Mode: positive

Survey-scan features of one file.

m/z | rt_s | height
630.588 | 935 | 6.1e1
567.557 | 935 | 5.6e1
551.535 | 935 | 5.5e1
658.618 | 935 | 5.3e1
591.551 | 935 | 4.9e1
541.542 | 935 | 4.5e1
466.432 | 935 | 3.0e1
705.690 | 935 | 2.6e1
516.434 | 935 | 2.2e1
486.499 | 935 | 2.1e1
101.965 | 935 | 1.7e1
663.448 | 935 | 1.5e1
660.636 | 936 | 6.4e1
182.960 | 936 | 6.1e1
539.536 | 936 | 5.3e1
584.609 | 936 | 2.7e1
612.656 | 936 | 2.0e1
114.015 | 936 | 1.2e1
600.538 | 936 | 6.3e1
625.626 | 936 | 3.9e1
545.477 | 936 | 2.5e1
714.684 | 936 | 2.4e1
732.731 | 936 | 2.1e1
313.906 | 936 | 1.3e1
162.908 | 936 | 1.3e1
449.371 | 936 | 1.2e1
144.984 | 937 | 6.7e1
551.526 | 937 | 6.4e1
689.665 | 937 | 2.8e1
454.433 | 937 | 2.1e1
738.691 | 937 | 2.0e1
136.023 | 937 | 1.9e1
369.281 | 937 | 1.6e1
644.607 | 937 | 6.4e1
546.499 | 937 | 6.1e1
595.600 | 937 | 5.3e1
708.711 | 937 | 2.4e1
141.953 | 937 | 1.8e1
571.600 | 937 | 1.4e1
593.573 | 938 | 5.8e1
623.618 | 938 | 5.4e1
506.464 | 938 | 5.1e1
480.449 | 938 | 3.7e1
464.407 | 938 | 1.8e1
517.457 | 938 | 1.2e1
676.664 | 938 | 5.7e1
702.684 | 938 | 4.0e1
529.247 | 938 | 3.0e1
408.338 | 938 | 3.0e1
499.500 | 938 | 2.7e1
716.690 | 938 | 2.6e1
559.501 | 938 | 2.2e1
695.700 | 938 | 1.9e1
565.547 | 939 | 6.5e1
630.596 | 939 | 6.4e1
662.657 | 939 | 5.5e1
603.561 | 939 | 5.2e1
575.524 | 939 | 4.6e1
186.977 | 939 | 3.8e1
706.714 | 939 | 3.2e1
539.525 | 939 | 5.0e1
586.520 | 939 | 4.9e1
642.595 | 939 | 4.7e1
639.641 | 939 | 4.2e1
663.643 | 939 | 4.1e1
570.585 | 939 | 3.8e1
493.452 | 939 | 2.5e1
454.439 | 939 | 2.4e1
655.589 | 939 | 2.0e1
650.640 | 940 | 7.0e1
586.532 | 940 | 5.6e1
672.640 | 940 | 4.4e1
688.656 | 940 | 4.3e1
497.479 | 940 | 2.9e1
682.609 | 940 | 2.9e1
589.549 | 940 | 4.7e1
684.634 | 940 | 3.9e1
645.596 | 940 | 3.5e1
659.610 | 940 | 3.4e1
509.495 | 940 | 3.4e1
243.880 | 940 | 2.8e1
101.507 | 940 | 2.8e1
527.238 | 940 | 2.5e1
654.675 | 940 | 2.1e1
494.467 | 941 | 5.0e1
511.498 | 941 | 3.0e1
142.990 | 941 | 3.0e1
718.714 | 941 | 2.9e1
679.682 | 941 | 2.8e1
466.434 | 941 | 2.6e1
742.695 | 941 | 2.1e1
515.403 | 941 | 1.5e1
632.605 | 941 | 7.4e1
660.626 | 941 | 6.9e1
633.602 | 941 | 4.9e1
226.949 | 941 | 4.3e1
670.610 | 941 | 4.2e1
700.666 | 941 | 3.8e1
625.633 | 941 | 3.7e1
631.583 | 941 | 3.6e1
650.650 | 942 | 6.7e1
638.637 | 942 | 6.6e1
553.543 | 942 | 5.9e1
572.519 | 942 | 4.4e1
157.082 | 942 | 3.3e1
497.487 | 942 | 2.9e1
490.436 | 942 | 2.0e1
746.743 | 942 | 1.7e1
649.639 | 942 | 4.1e1
681.700 | 942 | 2.3e1
529.375 | 942 | 1.8e1
662.654 | 943 | 7.5e1
624.638 | 943 | 6.9e1
498.501 | 943 | 6.7e1
518.466 | 943 | 4.7e1
666.680 | 943 | 4.7e1
488.418 | 943 | 1.3e1
553.551 | 943 | 6.9e1
525.517 | 943 | 5.9e1
470.467 | 943 | 3.6e1
521.476 | 943 | 3.4e1
657.612 | 943 | 2.5e1
683.616 | 943 | 1.9e1
464.415 | 943 | 1.6e1
110.017 | 943 | 1.6e1
144.983 | 944 | 6.8e1
506.473 | 944 | 4.5e1
313.247 | 944 | 3.0e1
508.264 | 944 | 1.6e1
591.568 | 944 | 6.3e1
572.511 | 944 | 4.5e1
617.580 | 944 | 4.2e1
138.978 | 944 | 2.2e1
614.557 | 945 | 5.9e1
558.500 | 945 | 4.5e1
186.981 | 945 | 4.5e1
656.600 | 945 | 4.4e1
504.444 | 945 | 3.3e1
689.671 | 945 | 3.1e1
629.578 | 945 | 3.0e1
740.686 | 945 | 2.2e1
742.713 | 945 | 2.2e1
506.258 | 945 | 1.5e1
664.670 | 945 | 6.5e1
676.655 | 945 | 6.5e1
537.518 | 945 | 4.7e1
595.594 | 946 | 5.8e1
628.586 | 946 | 5.4e1
670.619 | 946 | 4.3e1
720.719 | 946 | 3.3e1
726.680 | 946 | 3.2e1
716.693 | 946 | 3.1e1
529.248 | 946 | 2.3e1
399.304 | 946 | 2.1e1
546.493 | 946 | 6.9e1
577.547 | 946 | 5.6e1
628.576 | 946 | 5.3e1
684.641 | 946 | 3.5e1
683.601 | 946 | 2.0e1
672.635 | 947 | 6.2e1
631.588 | 947 | 5.3e1
528.546 | 947 | 4.2e1
612.552 | 947 | 3.9e1
710.642 | 947 | 2.1e1
708.724 | 947 | 2.0e1
136.019 | 947 | 1.4e1
129.984 | 947 | 1.3e1
162.906 | 947 | 1.2e1
245.877 | 947 | 1.1e1
619.589 | 947 | 5.2e1
480.436 | 947 | 4.6e1
468.452 | 947 | 3.0e1
472.470 | 947 | 2.1e1
528.430 | 947 | 1.3e1
583.465 | 947 | 1.1e1
635.617 | 948 | 5.1e1
663.662 | 948 | 4.2e1
511.497 | 948 | 3.5e1
654.686 | 948 | 2.7e1
671.615 | 948 | 2.6e1
685.631 | 948 | 2.5e1
490.424 | 948 | 2.2e1
493.449 | 948 | 1.7e1
621.600 | 948 | 5.6e1
575.532 | 948 | 5.3e1
555.569 | 948 | 5.0e1
629.567 | 948 | 3.7e1
492.442 | 948 | 2.9e1
728.703 | 948 | 2.6e1
486.339 | 948 | 2.0e1
735.693 | 948 | 1.5e1
639.536 | 948 | 1.5e1
464.433 | 948 | 1.5e1
560.508 | 949 | 6.9e1
700.663 | 949 | 3.1e1
165.990 | 949 | 2.1e1
515.355 | 949 | 1.2e1
672.626 | 949 | 5.6e1
684.631 | 949 | 4.1e1
698.653 | 949 | 2.4e1
696.639 | 949 | 2.4e1
383.270 | 949 | 2.3e1
529.239 | 949 | 1.9e1
527.236 | 949 | 1.8e1
727.668 | 949 | 1.7e1
444.446 | 949 | 1.7e1
110.017 | 949 | 1.5e1
496.483 | 950 | 6.7e1
494.458 | 950 | 5.5e1
686.660 | 950 | 5.1e1
659.616 | 950 | 3.9e1
584.603 | 950 | 3.2e1
667.681 | 950 | 2.6e1
519.457 | 950 | 2.2e1
543.565 | 950 | 1.8e1
619.602 | 950 | 5.6e1
677.670 | 950 | 4.0e1
521.486 | 950 | 2.6e1
591.556 | 951 | 7.4e1
662.640 | 951 | 6.8e1
482.463 | 951 | 5.2e1
690.684 | 951 | 5.1e1
549.519 | 951 | 5.1e1
558.486 | 951 | 4.8e1
665.670 | 951 | 4.8e1
679.681 | 951 | 3.3e1
529.548 | 951 | 2.3e1
487.348 | 951 | 2.2e1
729.706 | 951 | 2.1e1
508.265 | 951 | 1.8e1
752.714 | 951 | 1.2e1
141.981 | 951 | 5.2e1
656.607 | 951 | 5.2e1
506.465 | 951 | 5.2e1
525.519 | 951 | 4.6e1
589.539 | 951 | 4.4e1
505.248 | 951 | 4.3e1
718.703 | 951 | 4.0e1
679.700 | 951 | 3.8e1
682.636 | 951 | 3.1e1
413.280 | 951 | 2.9e1
429.315 | 951 | 1.5e1
102.126 | 951 | 1.2e1
555.559 | 952 | 6.8e1
628.573 | 952 | 5.6e1
563.532 | 952 | 5.1e1
541.538 | 952 | 4.8e1
661.624 | 952 | 4.1e1
714.681 | 952 | 3.7e1
497.496 | 952 | 2.5e1
742.687 | 952 | 1.6e1
674.648 | 952 | 6.5e1
546.502 | 952 | 5.5e1
559.495 | 952 | 3.2e1
689.665 | 952 | 2.6e1
757.714 | 952 | 1.3e1
609.610 | 953 | 6.1e1
569.571 | 953 | 5.5e1
570.581 | 953 | 4.7e1
547.498 | 953 | 3.4e1
610.625 | 953 | 6.9e1
621.611 | 953 | 6.1e1
528.538 | 953 | 4.8e1
509.480 | 953 | 3.8e1
691.685 | 953 | 3.0e1
527.224 | 953 | 1.5e1
619.442 | 953 | 1.3e1
553.547 | 954 | 6.8e1
567.559 | 954 | 6.8e1
676.670 | 954 | 6.4e1
647.613 | 954 | 6.3e1
146.982 | 954 | 3.7e1
497.485 | 954 | 3.0e1
531.377 | 954 | 1.7e1
355.281 | 954 | 1.5e1
105.957 | 954 | 1.3e1
658.622 | 954 | 6.5e1
539.526 | 954 | 6.3e1
577.541 | 954 | 6.3e1
643.586 | 954 | 3.3e1
129.989 | 954 | 1.9e1
736.768 | 954 | 1.7e1
147.938 | 954 | 1.3e1
560.513 | 955 | 7.4e1
644.595 | 955 | 7.0e1
572.518 | 955 | 4.8e1
513.516 | 955 | 3.2e1
110.017 | 955 | 1.4e1
436.362 | 955 | 2.3e1
515.355 | 955 | 1.5e1
441.320 | 956 | 6.7e1
678.682 | 956 | 5.7e1
575.530 | 956 | 5.3e1
537.516 | 956 | 4.8e1
492.456 | 956 | 2.5e1
397.285 | 956 | 4.9e1
597.608 | 956 | 4.5e1
629.586 | 956 | 3.8e1
541.537 | 956 | 3.6e1
112.517 | 956 | 3.6e1
470.462 | 956 | 2.9e1
530.470 | 956 | 2.4e1
557.576 | 956 | 1.9e1
186.153 | 956 | 1.7e1
586.526 | 957 | 5.2e1
716.687 | 957 | 3.9e1
407.332 | 957 | 3.3e1
142.991 | 957 | 2.5e1
384.331 | 957 | 2.3e1
486.496 | 957 | 2.1e1
469.458 | 957 | 1.4e1
637.634 | 957 | 4.9e1
558.507 | 957 | 4.6e1
157.084 | 957 | 3.6e1
703.686 | 957 | 3.0e1
669.621 | 957 | 2.9e1
456.448 | 957 | 2.4e1
102.093 | 957 | 2.1e1
184.886 | 957 | 1.2e1
528.440 | 957 | 1.2e1
532.476 | 958 | 5.6e1
482.465 | 958 | 4.9e1
514.518 | 958 | 4.1e1
480.455 | 958 | 3.2e1
703.676 | 958 | 3.0e1
724.676 | 958 | 2.2e1
129.985 | 958 | 1.6e1
501.370 | 958 | 1.4e1
686.648 | 958 | 5.1e1
601.532 | 958 | 4.1e1
629.573 | 958 | 3.9e1
573.513 | 958 | 3.5e1
157.081 | 958 | 3.0e1
668.582 | 958 | 2.1e1
147.931 | 958 | 1.6e1
698.644 | 959 | 3.3e1
223.986 | 959 | 3.2e1
454.432 | 959 | 2.3e1
611.506 | 959 | 1.6e1
115.966 | 959 | 1.2e1
600.546 | 959 | 6.6e1
506.469 | 959 | 5.0e1
541.547 | 959 | 4.4e1
383.302 | 959 | 4.4e1
549.521 | 959 | 4.1e1
507.267 | 959 | 3.4e1
643.596 | 959 | 3.4e1
720.711 | 959 | 3.2e1
730.703 | 959 | 3.2e1
742.724 | 959 | 2.9e1
519.458 | 959 | 2.3e1
490.433 | 959 | 1.9e1
464.411 | 959 | 1.7e1
543.565 | 959 | 1.7e1
676.659 | 960 | 6.6e1
494.472 | 960 | 4.9e1
570.576 | 960 | 4.3e1
615.562 | 960 | 4.0e1
521.481 | 960 | 3.2e1
696.638 | 960 | 2.6e1
465.408 | 960 | 1.3e1
674.657 | 960 | 7.0e1
652.657 | 960 | 5.9e1
702.668 | 960 | 4.9e1
407.338 | 960 | 2.9e1
687.659 | 960 | 2.6e1
666.670 | 961 | 5.6e1
542.549 | 961 | 4.8e1
518.469 | 961 | 3.9e1
625.637 | 961 | 3.8e1
452.402 | 961 | 2.3e1
458.478 | 961 | 2.1e1
746.755 | 961 | 1.8e1
171.144 | 961 | 1.3e1
609.601 | 961 | 7.5e1
546.497 | 961 | 5.9e1
692.701 | 961 | 5.7e1
498.495 | 961 | 5.6e1
532.483 | 961 | 5.3e1
686.665 | 961 | 4.6e1
625.650 | 961 | 3.5e1
509.490 | 961 | 3.1e1
571.591 | 961 | 2.2e1
493.456 | 961 | 2.1e1
456.457 | 961 | 1.9e1
565.549 | 962 | 6.7e1
526.530 | 962 | 6.6e1
688.666 | 962 | 5.8e1
704.692 | 962 | 5.6e1
397.292 | 962 | 5.2e1
513.515 | 962 | 2.5e1
733.711 | 962 | 2.2e1
472.483 | 962 | 1.8e1
743.717 | 962 | 1.7e1
796.743 | 962 | 1.5e1
143.065 | 962 | 1.1e1
581.574 | 962 | 7.0e1
690.680 | 962 | 5.8e1
740.689 | 962 | 2.4e1
584.572 | 963 | 5.4e1
